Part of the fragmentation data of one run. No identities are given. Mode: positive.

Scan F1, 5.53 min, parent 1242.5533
129.1016 12
136.0744 24
159.0897 12
201.0845 13
226.1181 11
229.1530 100
230.1590 14
240.0977 10
272.1248 12
274.1016 18
387.1465 19
388.1464 10
392.2120 21
546.2399 10
573.2219 19
630.2419 11
1128.4641 10
1128.9908 10

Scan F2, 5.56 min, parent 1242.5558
129.1013 10
136.0778 10
159.0914 12
201.0868 11
229.1527 100
230.1538 9
254.1107 10
274.1054 22
387.1472 19
392.2177 19
573.2385 15
630.2484 21
990.4062 10
1038.4677 10
1047.9825 8
1127.9894 12
1128.4844 8
1240.2850 10

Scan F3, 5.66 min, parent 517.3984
112.0785 6
126.0227 8
147.1188 6
185.1295 7
189.1634 5
213.1611 5
227.1755 5
311.2385 5
335.2347 7
394.3135 5
412.3175 16
413.3277 6
430.3311 9
431.3334 5
448.3410 40
449.3429 14
499.3956 6
517.3969 100

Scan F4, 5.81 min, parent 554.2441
104.0559 7
110.0672 7
120.0797 10
168.0904 7
182.0940 8
261.0664 7
275.2123 7
295.1256 8
336.9947 7
369.0553 9
447.7376 7
463.9689 7
464.2290 8
513.3157 11
536.2339 8
537.2505 8
551.3455 9
554.2465 100

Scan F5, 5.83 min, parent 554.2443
155.0853 6
201.1172 7
230.1565 5
245.1016 5
256.1760 5
314.3919 5
380.3698 5
393.2116 6
398.1403 5
407.1576 5
415.1356 5
447.1355 5
448.1882 5
500.2270 8
509.2325 5
511.3122 5
536.2388 12
554.2429 100

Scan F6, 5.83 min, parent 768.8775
104.0531 30
120.0786 22
129.1025 100
149.0734 27
186.1218 27
187.1422 35
201.1248 26
203.0617 22
215.1351 39
217.0797 22
226.0750 26
232.1104 35
240.1292 32
243.1326 34
260.1051 53
668.9064 32
669.4009 26
732.9490 21

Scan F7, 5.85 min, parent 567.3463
160.0426 100
187.1492 14
201.1302 15
225.0910 14
281.1939 16
285.0483 15
337.2482 17
338.2526 17
355.2685 17
380.2572 16
410.3103 18
445.2296 26
514.1829 16
518.2014 18
531.3148 26
534.1910 18
543.1990 39
565.3793 18

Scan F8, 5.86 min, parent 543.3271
97.0383 13
103.0675 13
110.0684 12
129.1017 20
131.0872 12
188.0594 12
209.1033 14
286.1111 12
319.0672 15
343.2194 18
401.1308 13
415.8982 13
443.1590 12
463.2264 14
525.1711 13
525.3157 14
541.3140 13
543.3227 100

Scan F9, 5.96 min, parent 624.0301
393.9687 3
413.9763 2
415.9719 2
455.9866 2
475.9930 3
477.9878 5
540.0048 12
558.0150 4
622.0289 100
624.0323 3

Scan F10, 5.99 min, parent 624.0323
393.9679 4
413.9773 2
455.9866 3
475.9907 3
477.9881 5
540.0048 12
558.0148 4
622.0287 100
624.0332 3

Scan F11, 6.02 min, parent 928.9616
110.0707 27
120.0788 28
129.1036 100
132.0824 17
136.0751 58
159.0859 27
183.1451 29
185.0926 17
186.0829 20
189.0823 17
201.1182 24
211.1394 25
226.1119 37
228.1329 23
243.1377 21
446.1892 21
583.2543 17
608.3115 19

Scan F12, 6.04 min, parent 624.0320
393.9680 3
455.9860 2
475.9908 3
477.9890 5
540.0044 12
558.0146 4
622.0287 100
624.0299 2

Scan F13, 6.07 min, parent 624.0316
331.9506 2
393.9688 3
455.9853 2
475.9911 2
477.9871 5
540.0038 13
558.0146 4
622.0284 100
624.0309 3

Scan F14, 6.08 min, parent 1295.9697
120.0821 100
136.0761 75
187.1058 86
212.1078 36
216.0979 41
284.1179 50
527.4644 37
533.2630 42
546.2926 40
550.0898 43
550.6737 43
555.6818 36
556.0712 43
687.1109 44
687.3597 41
694.3549 40
694.6082 42
854.7425 37

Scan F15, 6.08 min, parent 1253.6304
120.0804 100
129.1033 41
136.0729 56
187.1092 43
191.1168 27
203.1389 28
266.1642 26
299.1390 27
338.1484 26
355.2703 34
523.6679 34
523.8684 28
524.0720 48
550.4785 40
630.0768 26
634.8193 27
666.8198 27
694.6088 30

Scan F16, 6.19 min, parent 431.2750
131.0847 13
158.0926 10
162.0229 10
195.1306 9
197.1172 9
211.1456 12
229.1536 10
231.1777 9
253.1014 9
320.2496 9
355.2704 26
356.2611 14
361.1602 10
379.2173 9
392.2486 9
399.2073 9
429.2659 9
431.2745 100

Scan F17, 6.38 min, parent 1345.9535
120.0783 64
129.1017 100
132.0818 38
159.0917 53
169.0987 46
183.0755 46
183.1485 43
211.1410 52
254.1140 38
274.1003 50
357.1761 37
369.1369 37
387.1476 60
546.2321 40
573.2330 46
630.2397 59
643.3264 36
875.4901 44

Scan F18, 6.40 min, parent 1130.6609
102.0524 46
110.0714 64
120.0794 48
129.1025 100
136.0759 92
159.0911 80
169.0975 69
173.1250 50
197.1297 51
213.1574 62
254.1127 75
274.1016 91
326.1768 47
387.1467 53
786.7744 65
787.1039 75
846.4081 46
875.8135 93

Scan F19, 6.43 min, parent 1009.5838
120.0799 52
129.1015 86
136.0748 82
159.0894 100
169.0955 81
183.1474 74
201.1227 46
254.1116 54
268.1665 44
274.1030 63
500.2321 56
630.2574 48
643.3195 46
786.4409 48
786.7831 81
787.1186 58
875.8314 85
876.1581 63

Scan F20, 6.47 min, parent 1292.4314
115.0873 31
120.0800 100
121.0822 25
129.1015 63
136.0762 37
141.0990 29
183.1482 28
191.1151 39
198.1214 25
235.1037 26
258.1072 44
384.2212 26
405.1961 26
546.2831 25
654.5879 29
687.3578 26
694.6126 28
694.8508 27

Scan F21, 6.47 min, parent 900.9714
110.0708 63
120.0800 64
129.1009 100
130.0636 41
136.0745 77
137.0777 35
141.0662 31
141.1014 58
159.0898 61
169.0964 36
183.1502 49
211.1416 43
215.1368 31
226.1171 59
243.1349 34
254.1131 35
341.1795 32
387.1472 34

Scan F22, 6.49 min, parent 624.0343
393.9677 3
455.9868 3
475.9922 4
477.9877 4
540.0039 13
541.0056 2
558.0148 4
622.0277 100
624.0335 3

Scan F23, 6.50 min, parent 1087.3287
102.0543 34
110.0711 64
120.0800 92
129.1012 100
130.1095 40
136.0745 74
159.0897 75
169.0966 38
183.1467 47
213.1580 37
226.1155 43
270.1143 34
339.2003 36
357.1767 44
375.2050 37
524.0625 39
666.3304 42
786.7729 44

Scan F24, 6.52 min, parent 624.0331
393.9696 2
455.9873 2
475.9910 3
477.9882 5
540.0045 11
558.0153 4
622.0279 100
624.0302 2

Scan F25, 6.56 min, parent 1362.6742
110.0726 17
120.0800 100
129.1015 30
136.0735 35
141.0997 14
157.1314 14
226.1143 20
226.1570 20
266.1554 16
276.1340 20
284.1208 18
1358.4097 17
1358.6877 17
1358.9568 21
1359.0338 22
1359.0886 21
1359.1823 31
1359.2828 17

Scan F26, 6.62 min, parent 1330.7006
110.0710 27
120.0801 100
129.1018 82
136.0744 34
141.0993 27
181.0613 21
183.1461 21
185.1251 21
191.1158 22
201.1214 18
230.1107 28
377.1797 18
549.9053 17
550.2903 30
555.6719 19
654.5825 21
666.0809 18
694.1115 27

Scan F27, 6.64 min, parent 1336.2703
103.0541 62
110.0709 60
120.0796 100
129.1011 69
136.0735 36
169.0948 40
185.1241 44
201.0829 44
226.1544 41
235.1031 36
266.1588 38
276.1346 35
329.1776 38
556.2585 32
654.3188 34
665.8433 33
1295.2181 36
1304.7258 44

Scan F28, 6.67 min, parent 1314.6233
110.0723 32
120.0794 100
129.1011 40
141.1008 25
169.0960 26
191.1192 38
258.1071 30
524.0687 40
527.4716 37
527.6642 27
546.8848 22
550.0822 22
658.8405 30
694.5977 24
854.7655 24
888.1022 27
925.4943 23
1289.9805 25

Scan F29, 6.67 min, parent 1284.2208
103.0508 48
110.0707 79
120.0798 100
129.1015 53
136.0730 45
141.1015 33
191.1156 32
201.1233 35
254.1149 30
263.0991 30
284.1238 44
527.4789 31
550.2964 44
550.4942 29
658.8285 43
659.0786 43
687.3729 29
715.3709 32

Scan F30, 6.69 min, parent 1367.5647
120.0807 100
129.1033 40
136.0737 35
183.1480 30
185.1298 25
216.0972 24
217.0809 20
266.1632 22
384.2075 20
550.0903 22
578.4953 22
665.8203 21
687.6047 28
694.8711 19
741.7200 18
1321.9993 20
1350.2634 18
1363.7449 19

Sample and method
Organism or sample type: Mus musculus
Acquired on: maXis
Study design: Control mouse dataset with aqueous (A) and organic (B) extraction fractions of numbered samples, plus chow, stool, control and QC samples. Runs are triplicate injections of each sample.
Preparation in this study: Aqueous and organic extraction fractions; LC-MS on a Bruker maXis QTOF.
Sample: extract: aqueous
Dataset: Mouse dataset
Keywords: Mouse
